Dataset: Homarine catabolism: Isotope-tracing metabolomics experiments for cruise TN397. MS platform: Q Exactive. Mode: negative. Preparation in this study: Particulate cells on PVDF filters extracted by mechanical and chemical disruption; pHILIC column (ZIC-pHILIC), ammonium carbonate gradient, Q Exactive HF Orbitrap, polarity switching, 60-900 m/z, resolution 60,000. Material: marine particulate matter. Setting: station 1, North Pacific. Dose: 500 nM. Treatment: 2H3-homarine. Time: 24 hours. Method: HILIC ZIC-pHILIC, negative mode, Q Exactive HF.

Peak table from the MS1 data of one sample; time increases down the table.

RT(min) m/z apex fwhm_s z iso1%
2.26 76.9869 2.9e5 7 - -
2.26 225.1608 1.7e5 8 - -
2.26 152.9855 9.8e4 5 - -
2.26 314.0847 9.7e4 6 - -
2.26 71.0127 7.6e4 14 - -
2.26 157.0114 6.7e4 55 - -
2.26 93.0194 6.2e4 6 - -
2.26 185.0457 6.0e4 13 - -
2.26 238.1278 5.9e4 27 - -
2.28 417.2288 2.4e5 5 - -
2.28 173.0456 1.7e5 7 - -
2.28 143.0705 1.4e5 8 - -
2.28 201.0771 1.4e5 20 - -
2.28 108.0445 1.1e5 8 - -
2.28 164.0653 7.2e4 7 - -
2.28 231.0874 6.2e4 11 - -
2.28 166.0617 5.9e4 5 - -
2.28 243.0875 5.8e4 8 - -
2.29 207.1024 5.3e5 5 2 27
2.29 178.0266 4.3e5 4 - -
2.29 245.0669 4.2e5 5 - -
2.29 117.0547 2.3e5 5 - -
2.29 215.0998 2.0e5 6 - -
2.29 357.0620 1.9e5 4 - -
2.29 182.0943 1.7e5 5 - -
2.29 99.0077 1.7e5 4 - -
2.29 175.0865 1.1e5 5 - -
2.29 99.0441 1.0e5 8 - -
2.29 113.0233 8.7e4 5 - -
2.29 174.0968 8.2e4 5 - -
2.29 415.2128 7.7e4 5 - -
2.29 111.0441 5.6e4 15 - -
2.29 127.0391 5.5e4 8 - -
2.31 129.0548 3.0e5 5 - -
2.31 211.0974 1.3e5 7 - -
2.31 61.0272 1.2e5 20 - -
2.31 181.0865 1.0e5 5 - -
2.31 143.0344 9.3e4 11 - -
2.32 85.0284 4.9e5 12 - -
2.34 115.0027 5.8e4 46 - -
2.35 63.9994 1.0e5 251 - -
2.35 233.0668 8.7e4 8 - -
2.35 61.0045 7.8e4 15 - -
2.37 169.0976 2.1e5 38 - -
2.38 99.0553 5.8e4 18 - -
2.38 191.0567 5.6e4 31 - -
2.40 178.0617 7.8e4 24 - -
2.40 101.0345 6.0e4 19 - -
2.40 90.9702 6.0e4 29 - -
2.40 154.0614 5.8e4 8 - -
2.41 126.0299 6.2e4 17 - -
2.47 230.1048 5.7e4 9 - -
2.49 199.1700 6.0e4 34 - -
2.52 83.0433 6.6e4 8 - -
2.52 238.1278 5.4e4 19 - -
2.54 82.9598 6.7e4 40 - -
2.54 203.0934 6.1e4 21 - -
2.54 187.0732 6.1e4 18 - -
2.55 61.0175 3.8e5 11 - -
2.55 205.1595 1.6e5 140 - -
2.55 93.0196 7.4e4 15 - -
2.55 199.0735 6.4e4 15 - -
2.55 187.0984 5.1e4 9 - -
2.55 211.0736 4.9e4 7 - -
2.57 117.0197 1.1e5 11 - -
2.57 114.9351 6.3e4 10 - -
2.57 109.9410 5.3e4 17 - -
2.58 122.0349 4.8e5 6 - -
2.58 94.0287 1.8e5 130 - -
2.58 68.0242 1.1e5 27 - -
2.58 119.0353 8.4e4 8 - -
2.58 126.0663 7.9e4 4 - -
2.58 149.0824 6.7e4 24 - -
2.58 207.0877 5.7e4 17 - -
2.58 139.0616 5.6e4 9 - -
2.60 96.9687 4.6e5 24 - -
2.60 239.1400 8.1e4 134 - -
2.60 78.9177 5.7e4 5 - -
2.61 115.0139 5.3e4 8 - -
2.63 61.0270 1.0e5 25 - -
2.63 336.3278 5.9e4 28 - -
2.64 473.2835 4.9e4 13 - -
2.66 122.0237 1.3e5 24 - -
2.67 114.9352 3.7e5 7 - -
2.67 339.9046 8.2e4 13 - -
2.67 91.0389 6.4e4 99 - -
2.67 265.1299 5.4e4 13 - -
2.69 116.9334 2.0e5 7 - -
2.69 85.0032 5.2e4 23 - -
2.71 76.9869 3.3e5 14 - -
2.71 228.0697 7.3e4 28 - -
2.71 222.9699 5.4e4 15 - -
2.72 61.0007 5.7e5 22 - -
2.72 337.9064 1.4e5 14 - -
2.74 221.1545 5.4e4 24 - -
2.74 143.0704 5.0e4 19 - -
2.75 61.0021 2.3e5 8 - -
2.77 82.9599 6.6e4 17 - -
2.77 78.9177 5.2e4 9 - -
2.78 133.0398 2.0e5 13 - -
2.78 120.0193 1.6e5 5 - -
2.78 109.0509 1.4e5 6 - -
2.78 147.0304 1.3e5 8 - -
2.78 213.0890 1.0e5 22 - -
2.78 150.0301 8.8e4 7 - -
2.78 193.0728 7.6e4 5 - -
2.78 230.1047 6.8e4 4 - -
2.78 241.0843 6.5e4 10 - -
2.78 139.0616 6.5e4 7 - -
2.78 178.0729 5.5e4 8 - -
2.80 93.0003 5.9e4 26 - -
2.81 104.0244 1.9e5 43 - -
2.81 117.0198 1.1e5 8 - -
2.81 66.0166 6.2e4 10 - -
2.81 147.0556 5.9e4 46 - -
2.83 61.0368 7.4e4 9 - -
2.86 151.0506 7.1e4 33 - -
2.86 109.9410 5.2e4 21 - -
2.88 61.0010 4.5e5 6 - -
2.88 196.9102 8.6e4 15 - -
2.89 152.0458 2.1e5 9 - -
2.89 201.0778 1.2e5 16 - -
2.89 80.0243 1.1e5 19 - -
2.89 96.0192 9.4e4 22 - -
2.89 176.0573 7.5e4 27 - -
2.89 131.0435 7.4e4 24 - -
2.89 164.0572 5.5e4 14 - -
2.89 151.0699 5.0e4 16 - -
2.89 116.0343 5.0e4 22 - -
2.89 107.0604 4.9e4 7 - -
2.92 76.0029 1.7e5 12 - -
2.92 117.0195 1.2e5 7 - -
2.92 94.0036 1.1e5 15 - -
2.92 68.0243 7.6e4 25 - -
2.92 137.0711 7.3e4 24 - -
2.92 154.0614 7.0e4 25 - -
2.92 176.0936 5.6e4 32 - -
2.92 135.0191 5.6e4 17 - -
2.92 159.0305 5.4e4 10 - -
2.94 336.3278 6.8e4 45 - -
2.95 213.0891 1.1e5 7 - -
2.95 97.0033 7.5e4 8 - -
2.95 169.0514 7.5e4 25 - -
2.97 93.0335 3.1e5 31 - -
2.97 119.0479 6.6e4 20 - -
2.97 158.0352 5.2e4 20 - -
2.98 132.0194 6.3e4 22 - -
2.98 129.0449 5.9e4 13 - -
3.02 133.9909 7.5e4 25 - -
3.03 122.0544 5.1e4 9 - -
3.05 208.1102 8.3e4 19 - -
3.06 191.0567 7.4e4 13 - -
3.08 203.0934 7.1e4 31 - -
3.08 61.2216 5.6e4 20 - -
3.09 96.9687 4.6e5 40 - -
3.09 98.9657 1.8e5 42 - -
3.11 61.0270 1.0e5 20 - -
3.11 211.9120 6.1e4 4 - -
3.11 230.1048 5.9e4 25 - -
3.13 213.0893 1.3e5 23 - -
3.13 248.7663 8.6e4 6 - -
3.13 201.0890 7.9e4 45 - -
3.13 105.9824 7.8e4 6 - -
3.13 126.0299 7.0e4 26 - -
3.13 228.0698 6.7e4 9 - -
3.13 85.0032 6.7e4 18 - -
3.13 66.0166 6.6e4 20 - -
3.13 243.1000 6.3e4 27 - -
3.14 249.1784 6.8e4 5 - -
3.14 112.0142 6.1e4 46 - -
3.16 200.0574 5.8e4 39 - -
3.16 115.0139 5.4e4 18 - -
3.17 214.0804 9.7e4 19 - -
3.17 337.9065 6.2e4 12 - -
3.19 125.0347 3.0e5 41 - -
3.19 136.9905 5.8e4 16 - -
3.20 82.9599 6.8e4 12 - -
3.20 157.0115 5.9e4 23 - -
3.22 121.0398 2.9e5 60 - -
3.22 187.0733 9.3e4 30 - -
3.22 134.0545 8.1e4 36 - -
3.22 164.0571 7.5e4 5 - -
3.22 237.0894 7.1e4 22 - -
3.22 211.0735 6.7e4 32 - -
3.22 132.0387 6.5e4 11 - -
3.22 137.0540 6.1e4 8 - -
3.22 218.1047 5.1e4 9 - -
3.23 78.9177 6.1e4 21 - -
3.26 61.0166 4.3e5 5 - -
3.26 112.0507 2.0e5 5 - -
3.26 148.0621 1.8e5 6 - -
3.26 84.0273 1.5e5 6 - -
3.26 85.0396 1.2e5 25 - -
3.26 166.0617 1.2e5 11 - -
3.26 191.0567 1.1e5 5 - -
3.26 178.0729 7.8e4 11 - -
3.26 126.0299 7.8e4 39 - -
3.26 99.0553 7.3e4 78 - -
3.26 97.0033 5.5e4 8 - -
3.26 164.0653 5.5e4 8 - -
3.26 148.0701 5.4e4 12 - -
3.26 179.0935 5.4e4 14 - -
3.26 152.0822 5.0e4 12 - -
3.28 61.1153 2.6e5 17 - -
3.28 249.9703 2.2e5 345 - -
3.28 61.0360 1.1e5 72 - -
3.28 61.0368 7.7e4 30 - -
3.28 311.1691 5.5e4 12 - -
3.29 109.9410 5.5e4 10 - -
3.29 208.1102 5.2e4 9 - -
3.34 61.0271 1.1e5 19 - -
3.34 129.0296 5.2e4 7 - -
3.36 61.0018 2.1e5 5 - -
3.36 158.0353 6.7e4 18 - -
3.39 139.9373 6.0e4 20 - -
3.43 110.9747 1.3e5 15 - -
3.45 179.0569 8.8e4 49 - -
3.45 178.0616 7.4e4 14 - -
3.45 238.1278 5.8e4 21 - -
3.48 122.0543 5.1e4 6 - -
3.49 137.0711 6.1e4 10 - -
3.52 122.0238 1.5e5 18 - -
3.52 183.0671 1.2e5 15 - -
3.52 66.0166 7.0e4 15 - -
3.52 112.0142 6.9e4 37 - -
3.54 110.0430 1.5e5 26 - -
3.54 137.0460 1.4e5 11 - -
3.54 94.0036 1.2e5 30 - -
3.54 125.0711 1.2e5 12 - -
3.54 101.0346 1.1e5 6 - -
3.54 154.0614 1.1e5 28 - -
3.54 123.0302 9.0e4 7 - -
3.54 150.0301 8.7e4 106 - -
3.54 96.0193 6.7e4 16 - -
3.54 149.0541 6.7e4 8 - -
3.54 141.0660 5.0e4 22 - -
3.54 116.0343 5.0e4 15 - -
3.56 82.9530 1.8e5 10 - -
3.56 114.9352 1.4e5 68 - -
3.56 214.0803 6.2e4 9 - -
3.56 114.0551 5.8e4 11 - -
3.56 176.0936 5.6e4 6 - -
3.56 249.0982 5.4e4 16 - -
3.57 213.0891 1.0e5 7 - -
3.57 84.9500 6.6e4 11 - -
3.59 103.0291 6.6e4 18 - -
3.59 88.0393 6.6e4 25 - -
3.59 137.0541 5.2e4 8 - -
3.60 88.9870 5.7e4 10 - -
3.62 155.0012 9.1e4 16 - -
3.62 109.9409 5.7e4 21 - -
3.63 80.9157 6.7e4 6 - -
3.63 108.0445 5.8e4 50 - -
3.65 134.0460 7.9e4 17 - -
3.65 93.0197 7.3e4 29 - -
3.66 61.0015 2.9e5 11 - -
3.66 155.0355 7.6e4 30 - -
3.69 61.0175 4.9e5 7 - -
3.69 230.1048 8.4e4 18 - -
3.69 121.0590 7.9e4 36 - -
3.69 119.0479 5.1e4 17 - -
3.71 248.7660 9.0e4 8 - -
3.71 105.9824 5.4e4 29 - -
3.72 199.1700 6.9e4 163 - -
3.72 249.1780 5.8e4 6 - -
3.74 82.9598 6.6e4 8 - -
3.74 124.0588 5.7e4 34 - -
3.74 221.1547 5.0e4 11 - -
3.75 76.9869 5.6e5 6 - -
3.75 87.0076 1.8e5 40 - -
3.75 103.0390 1.8e5 26 - -
3.75 73.0158 1.6e5 36 - -
3.75 107.0604 6.4e4 26 - -
3.75 116.9334 6.4e4 4 - -
3.75 172.0704 6.1e4 6 - -
3.75 132.0194 5.8e4 28 - -
3.75 124.0381 5.6e4 16 - -
3.75 226.9747 5.5e4 5 - -
3.75 231.1000 5.3e4 7 - -
3.78 66.0085 5.7e5 10 - -
3.78 111.0553 5.3e5 22 - -
3.78 134.0714 3.1e5 9 - -
3.78 84.0080 2.5e5 57 - -
3.78 112.0506 1.6e5 8 - -
3.78 94.0400 1.6e5 8 - -
3.78 139.0505 1.2e5 12 - -
3.78 96.9837 5.3e4 32 - -
3.80 149.0461 3.2e5 62 - -
3.80 187.0620 1.9e5 12 - -
3.80 225.0893 1.5e5 14 - -
3.80 243.0999 1.1e5 9 - -
3.80 125.0711 8.4e4 28 - -
3.80 137.0711 8.2e4 20 - -
3.80 218.1046 8.1e4 24 - -
3.80 191.0569 7.8e4 47 - -
3.80 123.0302 7.7e4 18 - -
3.80 149.0542 7.3e4 36 - -
3.80 111.0077 6.8e4 9 - -
3.80 193.0728 6.8e4 33 - -
3.80 178.0729 6.6e4 28 - -
3.80 139.0616 6.2e4 65 - -
3.80 242.1047 5.5e4 10 - -
3.80 129.0297 5.5e4 5 - -
3.80 229.0842 5.4e4 11 - -
3.80 135.0384 5.4e4 6 - -
3.81 115.0390 2.4e5 26 - -
3.83 61.0361 1.4e5 17 - -
3.83 197.0819 9.1e4 7 - -
3.83 293.1764 7.6e4 62 - -
3.84 73.0284 4.2e5 175 - -
3.87 95.9791 3.0e5 67 - -
3.87 98.0349 1.6e5 5 - -
3.87 117.0197 1.5e5 15 - -
3.87 213.0891 1.2e5 24 - -
3.87 68.0243 8.0e4 20 - -
3.87 96.0192 5.8e4 43 - -
3.87 124.0596 5.0e4 7 - -
3.89 151.0505 7.2e4 63 - -
3.89 206.0465 5.4e4 20 - -
3.90 87.0440 5.7e5 70 - -
3.90 96.9687 4.5e5 69 - -
3.90 61.0016 1.9e5 4 - -
3.90 98.9657 1.8e5 91 - -
3.90 238.1278 6.2e4 5 - -
3.92 211.0973 2.7e5 5 - -
3.92 215.0924 2.1e5 6 - -
3.92 163.0758 6.3e4 4 - -
3.94 207.0659 3.6e5 6 - -
3.95 129.0184 1.0e5 47 - -
3.95 134.0463 7.3e4 20 - -
3.97 172.9573 1.0e5 28 - -
3.97 126.0300 8.2e4 9 - -
3.97 85.0032 6.8e4 56 - -
3.98 249.1788 5.2e4 9 - -
4.00 76.9869 5.6e5 6 - -
4.00 154.0614 5.7e4 10 - -
4.00 61.0431 5.3e4 7 - -
4.03 91.0210 3.5e5 193 - -
4.04 131.0434 5.9e4 51 - -
4.04 238.1279 5.6e4 15 - -
4.06 91.0389 6.7e4 28 - -
4.06 200.0574 6.5e4 51 - -
4.06 159.0304 6.5e4 18 - -
4.06 116.9334 6.1e4 30 - -
4.06 80.0107 5.1e4 20 - -
4.07 78.9177 5.1e4 4 - -
4.12 170.0466 5.5e4 23 - -
4.15 129.0548 6.5e4 46 - -
4.15 473.2832 5.1e4 10 - -
4.15 97.0509 5.1e4 6 - -
4.16 88.9869 5.9e4 26 - -
4.18 179.0570 7.6e4 41 - -
4.19 144.0559 3.1e5 52 - -
4.19 210.0783 1.1e5 12 - -
4.19 110.0713 7.1e4 22 - -
4.19 158.0352 6.4e4 12 - -
4.19 103.0291 6.0e4 24 - -
4.19 215.0937 5.9e4 5 - -
4.21 196.0625 9.6e4 29 - -
4.21 147.0556 6.4e4 9 - -
4.21 137.0541 5.7e4 35 - -
4.21 99.0553 5.0e4 20 - -
4.21 223.0734 5.0e4 13 - -
4.22 76.9689 4.7e5 86 - -
4.22 123.0666 2.0e5 25 - -
4.22 214.0793 1.1e5 6 - -
4.22 176.0824 1.0e5 13 - -
4.22 68.0242 9.9e4 22 - -
4.22 97.0033 7.1e4 47 - -
4.22 82.9599 7.1e4 14 - -
4.22 201.0890 5.8e4 21 - -
4.24 122.0350 5.6e5 20 - -
4.24 104.0244 2.0e5 10 - -
4.24 228.0890 1.0e5 28 - -
4.24 128.0344 7.6e4 17 - -
4.24 248.7665 6.7e4 9 - -
4.24 193.0727 6.7e4 20 - -
4.24 108.0323 6.6e4 32 - -
4.24 124.0588 6.1e4 7 - -
4.24 132.0387 6.0e4 24 - -
4.25 105.9824 6.7e4 4 - -
4.27 249.0981 6.0e4 14 - -
4.27 119.0479 5.0e4 22 - -
4.28 213.0892 1.2e5 15 - -
4.28 142.0402 1.1e5 25 - -
4.28 112.0142 6.2e4 27 - -
4.28 109.9409 6.2e4 12 - -
4.28 221.1546 4.9e4 4 - -
4.30 176.0572 8.3e4 62 - -
4.30 139.9372 5.4e4 51 - -
4.32 78.9177 5.7e4 16 - -
4.33 157.0115 5.6e4 7 - -
4.35 61.0272 1.2e5 20 - -
4.35 273.0767 8.6e4 25 - -
4.35 124.0405 5.9e4 31 - -
4.35 107.0603 5.4e4 26 - -
4.36 114.9352 1.1e5 11 - -
4.36 235.9536 5.2e4 11 - -
4.38 61.0368 9.0e4 11 - -
4.39 214.0809 9.3e4 14 - -
